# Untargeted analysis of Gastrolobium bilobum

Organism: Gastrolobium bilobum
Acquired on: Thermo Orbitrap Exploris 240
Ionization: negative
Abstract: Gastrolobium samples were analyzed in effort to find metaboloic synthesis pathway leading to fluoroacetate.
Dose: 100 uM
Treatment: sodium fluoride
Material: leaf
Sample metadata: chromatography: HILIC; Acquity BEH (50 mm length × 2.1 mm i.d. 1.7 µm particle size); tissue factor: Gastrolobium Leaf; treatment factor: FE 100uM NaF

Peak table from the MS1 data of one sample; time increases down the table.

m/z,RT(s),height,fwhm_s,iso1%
432.3335,12,2.3e5,1,-
406.3094,12,1.3e5,1,-
241.1559,12,1.3e5,1,-
364.1185,12,1.3e5,1,-
499.1711,12,1.2e5,1,-
449.2790,12,1.2e5,1,-
188.9418,12,1.1e5,2,-
255.1602,12,1.1e5,1,-
401.2662,12,1.0e5,1,-
357.2283,12,1.0e5,1,-
443.2769,12,9.7e4,1,-
455.3746,12,8.5e4,1,-
247.1188,12,8.4e4,1,-
422.3043,12,8.2e4,1,-
283.1552,12,7.9e4,2,-
434.2151,12,7.7e4,1,-
442.2810,12,7.6e4,1,-
248.0014,12,7.3e4,1,-
307.0798,12,6.2e4,1,-
333.2074,12,6.1e4,1,-
355.2494,12,5.5e4,1,-
337.1732,12,5.6e5,1,13
433.3283,12,5.1e5,1,27
446.3125,12,3.2e5,1,-
320.1828,12,3.2e5,1,-
274.1773,12,2.9e5,1,-
418.2199,12,2.1e5,1,-
310.1543,12,1.8e5,1,-
299.1501,12,1.8e5,1,16
200.1041,12,1.6e5,1,-
209.1546,12,1.5e5,1,-
427.3432,12,1.0e5,1,-
316.1400,12,6.5e4,1,-
399.2187,12,6.2e4,2,-
467.3377,12,5.6e4,1,-
369.2646,12,5.3e4,1,-
447.3075,12,6.3e5,2,21
219.0986,12,4.3e5,1,-
165.0557,12,3.3e5,1,-
99.0199,12,2.1e5,1,-
356.1713,12,1.6e5,1,-
436.2832,12,1.5e5,1,30
176.0354,12,1.3e5,1,-
233.1031,12,1.1e5,1,-
421.2927,12,8.9e4,2,-
373.2346,12,8.1e4,1,-
199.0613,12,8.1e4,1,-
310.2389,12,8.1e4,1,-
374.2184,12,7.9e4,1,-
492.2932,12,7.3e4,1,-
229.1810,12,5.5e4,2,-
407.1691,12,5.5e4,1,-
463.3026,12,4.6e5,1,26
466.1717,12,1.2e5,1,-
167.8367,12,1.0e5,2,-
231.0510,12,7.4e4,1,-
327.2544,12,6.7e4,1,-
453.2593,12,1.6e5,1,-
262.1449,12,1.4e5,1,-
241.1445,12,1.4e5,2,-
270.1710,12,1.4e5,1,-
296.2230,12,1.3e5,1,-
483.1617,12,1.3e5,1,-
439.1907,12,1.1e5,1,-
325.1406,12,1.0e5,1,-
407.2530,12,9.7e4,1,-
321.2102,12,8.0e4,1,-
395.2442,12,6.3e4,1,-
276.1605,12,5.2e4,1,-
186.9199,12,4.4e5,3,-
313.2385,12,3.7e5,2,15
304.1686,12,3.2e5,1,-
333.1669,12,1.6e5,1,-
285.1345,12,1.1e5,1,-
306.1656,12,1.0e5,1,-
195.0662,12,9.7e4,1,-
291.1603,12,8.9e4,1,-
320.1468,12,8.0e4,1,-
458.2395,12,7.0e4,1,-
456.1434,12,5.8e4,1,-
483.1024,12,6.1e5,1,29
378.2502,12,5.7e5,1,20
135.9710,12,5.2e5,1,-
183.0047,12,3.4e5,1,-
500.0924,12,3.0e5,1,-
382.1847,12,2.7e5,1,-
502.0901,12,2.4e5,1,27
303.1577,12,1.6e5,3,-
351.2313,12,1.5e5,1,-
475.0716,12,1.5e5,1,-
473.0736,12,1.0e5,1,-
188.9158,12,8.2e4,1,-
477.2820,12,7.7e4,2,-
273.1709,12,6.8e4,1,-
383.2421,12,6.0e4,1,-
479.2983,12,5.3e4,3,-
259.1551,12,5.3e4,1,-
439.1528,12,5.2e4,1,-
249.1496,13,4.5e5,1,15
216.0990,13,3.1e5,1,-
279.0946,13,2.9e5,1,-
495.2567,13,2.4e5,1,17
227.1289,13,2.2e5,1,14
51.0315,13,1.5e5,1,-
282.2076,13,1.3e5,1,-
299.2229,13,1.1e5,2,-
211.0105,13,1.1e5,1,-
527.2671,13,1.0e5,1,-
345.2032,13,8.1e4,1,-
458.2723,13,7.3e4,1,-
321.1681,13,5.3e4,2,-
153.0193,13,2.3e5,1,-
239.0561,13,1.2e5,1,-
207.0776,13,9.8e4,1,-
270.0730,13,6.9e4,1,-
435.2714,13,6.4e4,2,-
314.0130,13,5.6e5,1,11
173.0091,13,4.2e5,1,-
235.9967,13,3.9e5,1,-
200.0200,13,2.9e5,1,-
117.0193,13,2.2e5,1,-
259.0032,13,1.9e5,0,-
279.1634,13,1.4e5,1,-
237.9937,13,1.4e5,1,-
478.1719,13,1.3e5,1,-
155.8742,13,1.3e5,1,-
345.1321,13,1.0e5,1,-
420.2357,13,1.0e5,1,-
377.0698,13,9.9e4,1,-
332.0222,13,8.2e4,1,-
72.9931,13,6.7e4,1,-
312.1239,13,5.4e4,1,-
360.2755,13,5.2e4,1,-
265.1480,13,6.2e5,1,13
254.1762,13,6.1e5,1,15
158.9250,13,3.0e5,1,-
285.2072,13,2.2e5,1,-
225.0171,13,2.2e5,1,-
57.9757,13,2.0e5,1,-
213.1132,13,1.1e5,2,-
514.2296,13,8.7e4,1,-
288.1818,13,8.0e4,1,-
377.2658,13,7.9e4,1,-
157.8717,13,7.4e4,1,-
449.3232,13,1.5e5,1,-
259.1916,13,1.2e5,1,-
347.2440,13,9.3e4,1,-
207.9186,13,9.2e4,2,-
223.0976,13,6.0e4,1,-
165.0227,13,5.9e4,3,-
472.2487,13,3.5e5,1,24
271.1915,13,2.8e5,1,16
250.0059,13,1.7e5,1,-
455.2585,13,1.2e5,1,21
409.2527,13,9.7e4,1,-
252.0027,13,8.7e4,1,-
406.2085,13,7.4e4,1,-
445.2298,13,6.8e4,1,-
315.0511,13,6.7e4,1,-
211.0612,13,2.2e5,1,-
499.3279,13,1.5e5,1,25
285.1707,13,1.2e5,1,-
308.1213,13,1.1e5,1,-
285.2436,13,8.4e4,1,-
181.0255,13,7.2e4,1,-
270.2075,14,3.3e5,1,29
267.1603,14,2.7e5,1,-
392.2292,14,1.5e5,1,-
497.3119,14,9.9e4,1,-
201.1496,14,7.9e4,1,-
333.2034,14,7.1e4,1,-
219.9501,14,5.6e4,1,-
327.2178,14,4.2e5,1,24
146.9660,14,4.0e5,4,-
257.1759,14,3.5e5,1,21
349.2096,14,2.0e5,1,-
343.2138,14,1.8e5,1,23
455.1901,14,1.7e5,1,-
134.8946,14,1.6e5,4,-
115.0149,14,1.5e5,1,-
199.0976,14,1.5e5,1,-
390.2137,14,1.4e5,1,-
424.1196,14,1.2e5,1,-
141.0921,14,9.6e4,1,-
159.0664,14,9.0e4,1,-
124.9840,14,8.3e4,1,-
211.0976,14,5.4e5,1,-
306.1195,14,3.0e5,1,-
256.1919,14,2.8e5,1,17
366.1995,14,1.8e5,1,-
363.1791,14,1.5e5,1,-
287.2228,14,1.2e5,2,-
339.1800,14,1.1e5,1,-
441.1221,14,1.1e5,1,-
426.1745,14,9.5e4,1,-
474.2345,14,9.0e4,1,-
153.8686,14,8.9e4,2,-
257.1030,14,7.3e4,1,-
317.1717,14,7.3e4,1,-
213.8799,14,6.2e4,2,-
